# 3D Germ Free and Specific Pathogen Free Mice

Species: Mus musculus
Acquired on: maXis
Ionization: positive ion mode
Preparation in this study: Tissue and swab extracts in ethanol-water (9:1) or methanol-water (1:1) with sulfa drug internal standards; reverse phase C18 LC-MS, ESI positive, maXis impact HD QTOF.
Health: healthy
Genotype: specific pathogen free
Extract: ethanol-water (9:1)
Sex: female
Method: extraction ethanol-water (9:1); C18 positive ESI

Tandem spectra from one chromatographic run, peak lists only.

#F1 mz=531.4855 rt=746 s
    Peak m/z        Abund
     90.9767           29
    107.9641           10
    138.9085           10
    158.9675           21
    166.0801           12
    176.0630           11
    198.8573           14
    200.9477           10
    218.9107           14
    226.9463           10
    236.9896            9
    242.9263           12
    270.9756           15
    273.0213           16
    284.0249            9
    284.2626           15
    301.2190           11
    306.9489           12
    322.9460           11
    325.1861           13
    379.8135           10
    394.1761           11
    399.2003           11
    399.2837           12
    426.7859           11
    444.8092           10
    446.9835           11
    453.7839           11
    465.2634            9
    473.4371           11
    476.9731           10
    483.4068           11
    485.3493           13
    491.0194           10
    529.3480           14
    531.4896          100

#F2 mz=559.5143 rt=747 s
    Peak m/z        Abund
     71.9887           19
     90.9768           16
    134.0179           13
    158.9595           28
    160.9630           15
    161.0159           11
    165.0924           18
    172.0919           27
    184.8933           17
    184.9798           15
    196.9971           15
    216.9207           16
    226.9517           36
    252.8781           17
    284.9967           15
    286.9752           17
    288.1633           11
    303.1293           15
    324.9883           16
    363.1552           12
    373.3438           12
    401.1082           11
    424.9819           11
    457.2770           13
    474.2712           11
    481.8075           13
    497.5858           17
    497.9362           17
    515.4454           14
    516.3276           11
    519.3058           14
    519.3466           11
    556.3228           13
    557.4375           21
    557.5424           12
    559.5178          100

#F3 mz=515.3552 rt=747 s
    Peak m/z        Abund
     94.9420           11
    121.0643            9
    142.0582            8
    146.9568            7
    176.0696           10
    184.9810           11
    185.8893            9
    226.9532           10
    229.0603            8
    242.8421            8
    247.1296            9
    256.9469           11
    262.8530            9
    269.8179            8
    272.8828           12
    280.0151           12
    305.1608            8
    308.9785            9
    312.8340           10
    318.7914           14
    336.7902           11
    337.2391            8
    346.8933            8
    347.2933            8
    349.4006           12
    354.8014            8
    363.7881           11
    408.7884            9
    449.1959            8
    469.3100           12
    470.2279           10
    482.5583           12
    511.9843            8
    513.2310            8
    513.3030           10
    515.3535          100

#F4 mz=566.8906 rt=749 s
    Peak m/z        Abund
    116.9871           13
    120.9876           13
    123.9397           18
    158.9615           35
    162.0455           14
    162.9969           17
    185.8865           11
    206.8974           12
    215.1616           12
    217.0464           11
    226.9051           13
    226.9500          100
    232.9546           13
    252.8684           11
    264.8482           12
    268.9596           12
    274.1812           11
    287.8729           16
    309.3268           16
    310.2725           12
    312.3277           12
    332.8109           15
    337.8706           14
    338.9494           16
    358.9283           14
    363.9091           11
    363.9356           12
    383.0347           19
    430.9732           14
    432.8860           11
    439.1453           12
    477.9925           16
    497.1066           13
    500.1695           11
    529.3190           11
    565.3434           11

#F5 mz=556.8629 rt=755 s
    Peak m/z        Abund
    120.0041           29
    134.0921           32
    158.9473           33
    162.9977           36
    176.0681           45
    184.8913           31
    186.9485           29
    203.1300           37
    205.1066           35
    216.9260           77
    226.9525          100
    232.8950           36
    253.0625           38
    256.9574           35
    269.8222           34
    283.1818           29
    284.9642           31
    285.8105           36
    297.9098           29
    321.1379           34
    329.2066           29
    343.1396           34
    352.7952           29
    352.8885           51
    352.9445           34
    354.8929           35
    355.1551           39
    356.0210           39
    385.1558           29
    388.1616           46
    476.9739           35
    493.0045           39
    553.8510           34
    554.3609           41
    554.4370           34
    555.3299           37

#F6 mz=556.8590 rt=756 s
    Peak m/z        Abund
     90.9752           41
    140.0661           37
    158.9669           55
    162.9950           35
    205.1065           34
    206.8925           31
    216.9224          100
    226.9528           62
    240.2694           31
    255.0267           44
    256.9604           32
    269.9918           38
    270.9726           59
    284.9539           36
    321.9469           36
    321.9754           33
    327.2077           31
    337.2256           36
    349.0822           31
    354.9638           34
    355.0013           31
    386.9756           39
    387.1438           40
    402.8351           31
    409.0510           33
    421.2475           40
    422.1726           32
    422.9531           43
    443.9674           43
    471.8300           32
    488.9080           35
    514.9932           40
    517.0088           33
    518.9859           31
    553.7722           37
    555.2358           31

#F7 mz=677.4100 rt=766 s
    Peak m/z        Abund
     90.9809           12
    158.9623           10
    162.9976           10
    169.0446           13
    177.1093           11
    184.8885           11
    204.9870           11
    216.9227           29
    218.9201           11
    226.9480           11
    235.1299           14
    242.8492           10
    270.9836           12
    284.2733           15
    284.8131           12
    317.9221           10
    344.7690           15
    344.8612           12
    369.8962           14
    371.1704           11
    373.1569           10
    390.2478           14
    398.9785           10
    416.9893           10
    419.0906           13
    468.9803           12
    501.8268           14
    504.3727           17
    507.3547           12
    535.3018           10
    551.3294           10
    581.3990           12
    637.0433           11
    637.9919           10
    663.4410           14
    677.4089          100

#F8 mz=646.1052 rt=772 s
    Peak m/z        Abund
    152.0757           76
    157.1226           60
    158.1234           63
    175.1329           88
    177.1247           61
    200.1220           71
    205.1060           58
    206.8978           54
    216.9207          100
    218.9545           62
    219.0663           81
    229.1418           75
    244.1687           82
    244.9751           56
    255.9793           65
    258.1590           61
    287.1925           67
    287.6913           61
    317.9283           73
    318.9464           58
    342.8644           86
    343.1901           55
    352.0888           88
    365.2191           55
    373.0945           56
    395.2578           71
    398.2155           62
    423.7701           77
    490.3364           55
    524.8521           68
    530.8394           56
    577.1682           55
    579.0609           61
    609.1470           57
    643.6094           73
    644.4282           56

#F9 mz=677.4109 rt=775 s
    Peak m/z        Abund
     87.0482           11
    134.0160           12
    155.1531           12
    158.9621           23
    159.9536            9
    170.9624           10
    175.1963           11
    200.1292           11
    208.8929           10
    211.1341           10
    218.9132            8
    219.1020            9
    221.0778            9
    226.9492            9
    229.1421           13
    246.9424            9
    254.9979           11
    269.0387            8
    286.9942           10
    346.9904           14
    359.2007            9
    391.8827            9
    427.4822            9
    448.0055           10
    473.3810           10
    475.3033           11
    496.0451            8
    537.4420           10
    538.4059            8
    552.3272           11
    569.5059            9
    597.4155            9
    652.9347           11
    674.5945            8
    675.4548           17
    677.4114          100

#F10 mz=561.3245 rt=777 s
    Peak m/z        Abund
     96.9263           15
    117.9571           13
    134.0183           11
    135.0017            9
    148.9787            9
    158.9588           15
    174.9965           12
    181.0862           12
    256.9126            8
    258.9302           12
    269.8122            9
    282.2858            9
    282.9742            9
    287.2436           12
    301.0675           10
    306.7437           10
    310.3086           16
    327.2544           10
    330.8387            9
    388.9371           11
    401.0098            9
    422.2379           10
    429.9561           11
    463.9912           10
    464.9766           11
    469.3207           10
    515.3284           13
    516.3309           10
    516.7827            9
    529.4994           11
    533.3257           10
    536.3691           12
    559.3813           81
    559.4734            9
    559.5126           25
    561.3292          100

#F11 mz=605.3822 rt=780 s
    Peak m/z        Abund
     87.0462           13
     90.0521           13
    143.0125            8
    209.0968            8
    241.1078            8
    299.2968            9
    388.1333            8
    389.6622            8
    478.3326            8
    511.7782           10
    530.5558            7
    535.6595            6
    536.8886            6
    537.3943           49
    537.9347            5
    538.2161            6
    538.3929           63
    538.4706            6
    538.5157            6
    538.6080            8
    539.3992           18
    540.3810           10
    541.2085            5
    602.4467           11
    602.9277            6
    603.4079          100

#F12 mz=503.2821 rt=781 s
    Peak m/z        Abund
    109.8602            9
    140.0448            8
    197.1120           11
    317.1459            8
    347.1607           11
    355.2444            9
    399.2361            8
    399.2639            5
    400.2520            9
    411.2930            7
    412.2732            8
    451.8382           10
    457.2799           15
    457.7093            9
    458.2796           20
    459.2501            7
    469.3112            6
    498.7449            6
    500.2954            6
    501.1984            8
    501.3861            8
    503.2778          100

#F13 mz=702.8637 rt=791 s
    Peak m/z        Abund
     90.9765           12
     96.9185            7
    117.0883            7
    140.0755            8
    157.1230            7
    158.9643           46
    159.9689            6
    169.9867            8
    178.9048            8
    216.9170            6
    218.8081            7
    226.9516          100
    226.9869            6
    227.9566            8
    242.9236            6
    274.2054            6
    274.8774            6
    291.9459            8
    294.9443           12
    324.0083            7
    328.8965            7
    362.9272           35
    365.0340            7
    371.8065            8
    430.9142           16
    459.1571            6
    500.9900            6
    537.4058            9
    543.9461            6
    568.3639            9
    574.8464            6
    611.2455            6
    665.6855            6
    670.4433            7
    698.9722            7
    699.4506            6

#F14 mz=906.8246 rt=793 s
    Peak m/z        Abund
    158.9626           26
    162.0143           11
    226.9511           78
    226.9898           12
    242.9203           12
    283.0191           13
    286.9135           11
    306.9004           10
    313.9809           12
    320.9489           10
    324.9856           10
    352.9031           16
    362.9297          100
    363.9521           15
    402.8909           12
    430.9152           73
    430.9637           18
    431.9149           11
    446.9124           14
    482.9091           12
    488.9166           12
    498.8986           28
    498.9761           14
    507.1485           10
    507.2019           15
    519.8782           17
    537.3933           16
    540.8856           12
    541.9308           12
    566.8893           29
    608.8834           11
    634.8815           17
    705.7729           11
    710.1312           11
    727.8751           11
    780.7090           10
